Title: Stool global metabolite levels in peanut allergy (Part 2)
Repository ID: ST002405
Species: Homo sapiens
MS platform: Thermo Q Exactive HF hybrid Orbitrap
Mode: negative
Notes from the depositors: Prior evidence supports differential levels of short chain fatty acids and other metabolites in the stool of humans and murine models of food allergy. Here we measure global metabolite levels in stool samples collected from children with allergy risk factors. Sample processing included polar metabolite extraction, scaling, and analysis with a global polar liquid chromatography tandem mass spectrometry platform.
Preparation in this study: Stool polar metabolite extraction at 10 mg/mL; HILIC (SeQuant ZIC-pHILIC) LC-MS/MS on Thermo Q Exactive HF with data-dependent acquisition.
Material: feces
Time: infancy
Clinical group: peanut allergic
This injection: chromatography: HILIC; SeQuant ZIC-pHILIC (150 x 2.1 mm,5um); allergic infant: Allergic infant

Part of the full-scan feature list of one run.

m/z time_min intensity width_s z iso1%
728.2300 14.92 4.6e4 29 2 65
278.0337 14.94 1.3e5 11 1 13
92.0205 14.94 5.9e4 48 - -
209.0298 14.94 4.8e4 13 - -
180.9417 14.94 4.5e4 9 - -
152.9170 14.94 4.3e4 14 - -
121.0286 14.96 1.5e5 28 - -
259.9360 14.96 7.0e4 12 - -
196.9228 14.96 5.0e4 9 - -
129.0549 14.96 4.9e4 22 - -
216.9089 14.98 1.9e5 12 - -
504.1472 15.00 1.0e5 10 1 20
423.1254 15.00 7.4e4 15 1 24
232.0459 15.00 7.1e4 13 1 7
310.0059 15.00 6.0e4 11 - -
158.9339 15.00 5.2e4 24 - -
180.9419 15.00 4.9e4 9 - -
809.2571 15.00 4.4e4 39 1 42
96.9416 15.03 1.7e5 11 - -
168.9629 15.05 1.2e5 11 - -
136.9393 15.05 6.0e4 18 - -
173.0087 15.09 2.3e5 13 1 5
189.0400 15.11 6.6e4 12 - -
96.9421 15.11 5.4e4 8 - -
686.2487 15.13 7.6e4 19 1 16
75.0076 15.15 4.5e4 46 - -
90.0267 15.17 7.9e4 100 - -
103.0391 15.17 6.7e4 18 - -
91.0388 15.17 6.3e4 25 - -
74.9896 15.17 5.3e4 21 - -
128.0345 15.17 5.1e4 21 - -
685.7466 15.22 9.3e4 19 - -
111.0191 15.24 8.6e4 49 - -
89.0384 15.24 5.1e4 26 - -
129.0550 15.24 5.0e4 30 - -
174.9815 15.26 1.4e5 8 - -
205.0349 15.26 8.8e4 17 1 6
122.9667 15.26 5.7e4 17 - -
989.3192 15.28 1.0e5 32 - -
166.9569 15.28 7.6e4 16 - -
260.0411 15.30 1.2e5 15 - -
87.0077 15.30 1.0e5 76 - -
95.9791 15.30 7.9e4 75 - -
131.0342 15.30 7.5e4 22 - -
990.3624 15.30 6.2e4 19 2 102
118.0501 15.30 4.5e4 30 - -
91.0388 15.33 5.4e4 5 - -
115.0391 15.33 4.4e4 11 - -
197.0063 15.35 7.4e4 13 - -
157.1228 15.37 1.8e5 356 - -
171.1385 15.37 9.9e4 255 1 12
126.0164 15.37 9.2e4 106 - -
990.3227 15.37 5.4e4 30 1 34
787.2866 15.39 2.8e5 25 2 64
175.0670 15.39 1.9e5 5 - -
166.0537 15.39 8.8e4 361 - -
156.9425 15.39 7.6e4 30 - -
103.0391 15.39 6.7e4 44 - -
80.0107 15.39 6.5e4 87 - -
89.0085 15.39 4.5e4 21 - -
93.0003 15.41 5.9e4 194 - -
151.0395 15.41 5.6e4 91 - -
165.0403 15.41 5.3e4 137 - -
494.1561 15.41 5.2e4 30 2 52
919.8254 15.44 8.0e4 16 2 69
92.0206 15.44 6.4e4 26 - -
74.9897 15.46 6.4e4 22 - -
91.0388 15.46 6.0e4 9 - -
119.0342 15.46 5.1e4 56 - -
888.8257 15.48 3.5e5 17 2 78
89.0080 15.48 5.4e4 30 - -
101.0234 15.51 8.9e4 16 - -
75.0076 15.53 4.3e4 32 - -
115.0755 15.55 1.8e5 79 - -
129.0914 15.55 4.7e4 19 - -
101.0234 15.65 9.6e4 229 - -
89.0085 15.67 4.4e4 13 - -
129.0550 15.67 4.3e4 21 - -
90.0267 15.70 6.0e4 26 - -
129.1025 15.76 1.3e5 23 1 5
778.2617 15.76 6.0e4 22 2 55
128.0345 15.76 4.8e4 31 - -
111.0191 15.78 8.8e4 158 - -
184.9676 15.80 4.3e4 10 - -
95.9791 15.82 6.8e4 121 - -
115.0393 15.90 5.1e4 14 - -
96.9686 15.93 1.7e5 405 - -
96.9590 15.93 1.4e5 31 - -
134.9604 15.93 7.1e4 82 - -
89.0383 15.93 4.8e4 8 - -
122.9668 16.05 1.1e5 57 - -
129.0550 16.08 4.4e4 41 - -
117.0184 16.10 8.0e4 38 1 5
103.0391 16.10 6.0e4 8 - -
133.0862 16.14 1.0e5 5 - -
91.0389 16.14 6.1e4 53 - -
89.0083 16.14 4.9e4 14 - -
173.0086 16.29 9.4e4 13 1 8
129.0185 16.29 9.1e4 12 - -
85.0284 16.29 5.0e4 38 - -
469.2036 16.31 4.7e4 45 1 21
87.0077 16.33 7.3e4 25 - -
103.0391 16.33 5.5e4 34 - -
128.0345 16.33 4.5e4 47 - -
92.0206 16.44 6.3e4 101 - -
93.0004 16.44 5.3e4 10 - -
89.0388 16.46 4.9e4 17 - -
89.0080 16.51 4.8e4 24 - -
74.9897 16.53 5.8e4 62 - -
91.0388 16.59 6.5e4 16 - -
369.1269 16.59 5.6e4 27 1 14
105.9350 16.59 4.2e4 46 - -
151.0394 16.62 4.4e4 41 - -
122.9667 16.64 1.2e5 51 - -
117.0184 16.68 7.2e4 44 - -
89.0389 16.76 4.7e4 11 - -
75.9935 16.81 4.3e4 107 - -
156.9426 16.83 1.3e5 110 - -
235.9532 16.87 4.4e4 132 - -
222.9144 16.89 7.2e4 92 - -
228.9314 16.91 7.5e4 88 - -
89.0384 16.91 5.2e4 12 - -
140.9649 16.98 2.0e5 115 - -
89.0081 16.98 5.2e4 28 - -
255.1462 16.98 5.1e4 24 1 15
89.0389 17.02 4.5e4 12 - -
246.9296 17.06 7.5e4 69 1 12
180.0661 17.08 1.3e5 44 - -
180.9576 17.08 1.2e5 91 - -
137.0794 17.08 1.1e5 52 - -
91.0389 17.08 8.1e4 13 - -
121.0286 17.12 1.7e5 141 - -
126.0164 17.12 6.5e4 40 - -
74.9897 17.12 4.9e4 5 - -
162.9595 17.21 8.4e4 170 - -
128.0343 17.21 4.4e4 16 - -
103.0391 17.25 5.1e4 28 - -
94.9918 17.33 4.4e4 63 - -
129.0548 17.35 4.5e4 6 - -
129.0550 17.40 4.6e4 39 - -
128.0345 17.42 4.6e4 29 - -
143.1070 17.44 2.5e5 567 - -
89.0083 17.44 5.2e4 24 - -
91.0388 17.46 6.2e4 35 - -
285.1543 17.50 5.9e4 24 - -
105.9350 17.50 4.5e4 20 - -
161.0925 17.52 6.3e4 15 - -
237.0464 17.52 4.3e4 21 - -
189.0726 17.54 8.5e4 22 1 13
171.0745 17.56 1.1e5 24 1 7
215.0644 17.56 8.5e4 22 - -
133.0135 17.56 4.6e4 18 - -
117.0184 17.58 7.2e4 99 - -
89.0386 17.58 5.4e4 15 - -
96.9764 17.60 4.6e4 56 - -
164.0711 17.60 4.5e4 94 - -
89.0077 17.62 4.3e4 10 - -
95.9791 17.64 8.2e4 170 - -
134.9604 17.64 7.6e4 85 - -
89.0386 17.66 5.4e4 5 - -
103.0390 17.68 5.9e4 23 - -
122.9667 17.73 1.1e5 34 - -
89.0385 17.77 5.2e4 11 - -
126.0164 17.79 6.8e4 14 - -
91.0388 17.79 6.6e4 7 - -
115.0755 17.81 2.0e5 166 1 5
121.0286 17.81 1.7e5 11 - -
133.0862 17.81 1.6e5 129 - -
91.0388 17.86 6.9e4 9 - -
103.0391 17.86 5.5e4 14 - -
134.9604 17.90 7.3e4 18 - -
89.0388 17.92 5.2e4 15 - -
122.9667 17.94 1.0e5 10 - -
126.0163 17.97 6.2e4 6 - -
103.0390 17.99 5.5e4 9 - -
214.1192 18.05 8.5e4 25 - -
102.0550 18.11 6.9e4 28 - -
126.0164 18.11 5.6e4 24 - -
89.0080 18.11 5.1e4 22 - -
122.9667 18.13 1.0e5 31 - -
103.0390 18.21 4.6e4 19 - -
317.1464 18.27 1.2e5 34 - -
89.0383 18.29 5.2e4 8 - -
102.0550 18.48 7.8e4 50 - -
89.0386 18.48 5.1e4 10 - -
264.1466 18.51 3.0e5 35 1 10
111.0190 18.53 5.8e4 57 - -
327.1419 18.55 7.7e4 36 - -
126.0165 18.55 4.3e4 15 - -
121.0286 18.57 1.9e5 52 1 6
103.0391 18.57 5.1e4 42 - -
91.0388 18.61 7.8e4 151 - -
96.9763 18.61 4.2e4 10 - -
89.0387 18.66 5.4e4 9 - -
89.0084 18.68 5.3e4 18 - -
94.9918 18.74 6.5e4 72 - -
156.9425 18.76 1.4e5 97 - -
89.0079 18.76 5.0e4 6 - -
140.9648 18.83 2.1e5 36 1 9
122.9667 18.89 1.3e5 64 - -
246.9295 18.89 7.1e4 79 1 14
222.9144 18.89 6.3e4 86 - -
89.0083 18.89 5.0e4 8 - -
180.9575 18.91 1.2e5 86 - -
117.0184 18.91 4.9e4 9 - -
89.0387 18.94 5.2e4 11 - -
115.0755 18.98 1.9e5 27 - -
89.0079 19.00 4.5e4 8 - -
89.0383 19.02 5.0e4 9 - -
89.0080 19.13 5.6e4 6 - -
105.9348 19.13 4.4e4 17 - -
151.0393 19.18 6.9e4 58 - -
102.0550 19.18 5.9e4 54 - -
115.0392 19.18 4.2e4 35 - -
129.0549 19.20 4.6e4 90 - -
89.0082 19.22 5.5e4 14 - -
76.9689 19.22 5.2e4 188 - -
229.0801 19.28 1.6e5 20 1 8
185.0902 19.28 1.5e5 22 1 7
203.0882 19.28 1.3e5 23 1 3
313.1855 19.28 7.9e4 20 1 14
230.0754 19.28 7.3e4 25 - -
251.0622 19.28 6.3e4 21 1 5
291.0549 19.28 4.6e4 19 - -
98.0237 19.28 4.5e4 66 - -
89.0078 19.30 4.8e4 4 - -
80.0106 19.30 4.8e4 137 - -
105.9350 19.30 4.6e4 85 - -
153.1117 19.32 1.6e5 17 - -
165.0403 19.32 4.8e4 108 - -
93.0178 19.32 4.3e4 15 - -
133.0862 19.34 1.2e5 48 - -
219.0658 19.34 6.3e4 23 - -
145.0663 19.34 6.3e4 9 - -
254.9813 19.37 8.5e4 16 1 5
115.0392 19.37 4.5e4 25 - -
89.0385 19.39 5.8e4 25 - -
128.0345 19.39 5.1e4 79 - -
111.0190 19.41 6.2e4 77 - -
145.1293 19.41 5.9e4 11 - -
117.0184 19.41 5.9e4 72 - -
103.0390 19.41 5.0e4 49 - -
115.0755 19.43 1.6e5 21 1 5
171.1384 19.43 8.9e4 195 - -
166.0536 19.43 7.9e4 14 - -
87.0077 19.43 7.2e4 174 - -
126.0164 19.43 5.5e4 22 - -
156.9425 19.47 1.0e5 13 - -
101.0233 19.49 8.4e4 41 - -
94.9918 19.51 6.9e4 29 - -
96.9591 19.51 4.7e4 21 - -
89.0078 19.53 4.8e4 14 - -
75.0075 19.53 4.8e4 10 - -
166.0535 19.56 6.8e4 5 - -
87.0077 19.56 6.6e4 200 - -
156.9424 19.58 1.2e5 5 - -
96.9763 19.58 4.2e4 6 - -
166.0537 19.66 7.2e4 53 - -
89.0082 19.68 5.4e4 8 - -
89.0390 19.70 4.4e4 10 - -
94.9918 19.72 6.7e4 5 - -
89.0383 19.77 5.0e4 13 - -
121.0286 19.81 2.0e5 194 1 4
115.0755 19.83 2.0e5 81 - -
134.9603 19.83 8.7e4 111 - -
94.9919 19.83 7.7e4 12 - -
122.9667 19.90 1.1e5 10 - -
89.0080 19.92 5.2e4 22 - -
134.9603 19.99 8.5e4 113 - -
134.9603 20.03 6.5e4 6 - -
102.0551 20.03 5.4e4 21 - -
122.9667 20.05 1.1e5 14 - -
94.9918 20.18 9.5e4 15 - -
101.0233 20.26 7.0e4 32 - -
161.0448 20.28 5.7e4 21 - -
131.0817 20.28 4.4e4 12 - -
195.0857 20.28 4.3e4 22 - -
111.0191 20.31 5.7e4 53 - -
128.0346 20.31 4.5e4 34 - -
89.0082 20.35 5.3e4 28 - -
122.9667 20.41 1.1e5 22 - -
129.0549 20.41 4.4e4 21 - -
89.0387 20.48 5.6e4 9 - -
89.0085 20.48 4.9e4 19 - -
212.1148 20.58 4.5e4 32 - -
91.0388 20.61 6.0e4 9 - -
89.0383 20.61 5.6e4 23 - -
101.0234 20.63 6.0e4 21 - -
122.9667 20.67 1.1e5 13 - -
133.0862 20.69 1.2e5 63 1 4
102.0550 20.69 5.1e4 34 - -
103.0391 20.80 5.0e4 49 - -
96.9590 20.80 4.2e4 120 - -
161.0449 20.87 6.1e4 170 - -
133.0862 20.91 1.1e5 145 - -
102.0550 20.93 4.6e4 36 - -
91.0388 20.95 7.7e4 44 - -
136.0760 21.11 1.0e5 87 - -
129.0549 21.19 4.8e4 27 - -
115.0755 21.24 1.5e5 19 - -
105.9350 21.24 4.5e4 51 - -
101.0233 21.28 6.3e4 51 - -
89.0385 21.32 5.7e4 14 - -
117.0185 21.32 4.8e4 61 - -
103.0391 21.34 4.2e4 38 - -
89.0085 21.41 4.6e4 15 - -
122.9667 21.45 1.1e5 55 - -
89.0389 21.45 4.9e4 14 - -
111.0191 21.51 4.6e4 35 - -
91.0388 21.58 7.4e4 22 - -
129.0549 21.58 4.7e4 23 - -
157.1228 21.65 1.6e5 158 - -
90.0267 21.69 9.4e4 405 1 10
89.0383 21.69 5.7e4 29 - -
89.0086 21.69 4.5e4 12 - -
115.0755 21.78 1.5e5 48 - -
180.9575 21.88 1.7e5 373 - -
89.0079 21.91 5.4e4 15 - -
102.0550 21.91 4.7e4 48 - -
89.0387 21.99 5.2e4 7 - -
116.0708 22.01 1.5e5 293 1 4
117.0184 22.01 5.1e4 79 - -
122.9667 22.06 1.1e5 28 - -
91.0388 22.06 6.9e4 31 - -
101.0234 22.08 6.8e4 27 - -
95.9791 22.10 7.6e4 186 - -
111.0191 22.10 4.9e4 27 - -
89.0082 22.16 5.8e4 21 - -
246.9295 22.25 1.2e5 460 - -
96.9763 22.25 4.5e4 15 - -
89.0385 22.36 5.9e4 14 - -
115.0755 22.40 1.4e5 49 - -
122.9667 22.51 1.2e5 26 - -
102.0551 22.51 4.3e4 11 - -
89.0388 22.55 5.6e4 18 - -
91.0388 22.61 6.8e4 33 - -
101.0234 22.66 5.7e4 35 - -
129.0549 22.66 4.5e4 47 - -
122.9667 22.68 1.1e5 31 - -
102.0550 22.68 4.7e4 32 - -
76.9902 22.70 6.0e4 390 - -
151.0394 22.72 4.2e4 107 - -
121.0286 22.74 1.6e5 125 - -
89.0383 22.74 5.9e4 15 - -
105.9349 22.76 4.3e4 25 - -
101.0233 22.85 6.3e4 20 - -
89.0385 22.92 6.0e4 9 - -
227.9152 22.94 4.4e4 291 - -
128.0346 22.94 4.3e4 24 - -
89.0388 22.98 4.8e4 4 - -
91.0388 23.00 6.7e4 9 - -
89.0083 23.00 5.4e4 8 - -
89.0384 23.07 5.7e4 8 - -
134.9604 23.13 1.0e5 84 - -
89.0388 23.13 5.9e4 6 - -
102.0550 23.13 4.4e4 16 - -
93.0178 23.13 4.3e4 13 - -
89.0078 23.15 5.3e4 17 - -
115.0755 23.22 1.4e5 34 - -
129.0549 23.26 4.9e4 69 - -
136.0760 23.28 6.7e4 21 - -
89.0388 23.31 5.6e4 15 - -
91.0388 23.33 7.3e4 27 - -
89.0080 23.39 6.1e4 18 - -
122.9668 23.42 1.0e5 10 - -
117.0185 23.48 4.3e4 21 - -
89.0384 23.52 5.9e4 9 - -
89.0084 23.56 5.7e4 9 - -
89.0389 23.59 5.0e4 7 - -
166.0537 23.65 8.4e4 358 - -
161.0449 23.67 5.1e4 83 - -
111.0191 23.67 4.2e4 17 - -
111.0190 23.74 4.3e4 15 - -
143.1070 23.78 1.9e5 46 - -
157.1228 23.80 1.3e5 52 - -
114.0551 23.86 1.3e5 54 - -
136.0760 23.86 6.6e4 59 - -
89.0389 23.91 5.2e4 24 - -
89.0079 23.97 5.3e4 5 - -
101.0234 24.03 6.6e4 84 - -
89.0082 24.03 6.2e4 12 - -
130.0865 24.10 2.0e5 90 - -
121.0286 24.16 1.6e5 10 1 6
115.0755 24.21 1.7e5 90 1 4
143.1070 24.23 1.9e5 25 1 6
89.0079 24.25 6.0e4 9 - -
91.0388 24.27 7.1e4 50 - -
117.0184 24.27 5.0e4 37 - -
89.0085 24.32 4.9e4 9 - -
114.0551 24.38 1.3e5 100 - -
96.9686 24.38 1.1e5 24 - -
93.0178 24.38 4.4e4 17 - -
101.0233 24.40 5.5e4 13 - -
89.0080 24.44 6.0e4 7 - -
121.0286 24.49 1.5e5 20 - -
133.0862 24.49 9.9e4 82 - -
111.0191 24.49 4.5e4 40 - -
89.0388 24.55 5.4e4 12 - -
75.9934 24.58 4.5e4 503 - -
89.0084 24.60 5.5e4 11 - -
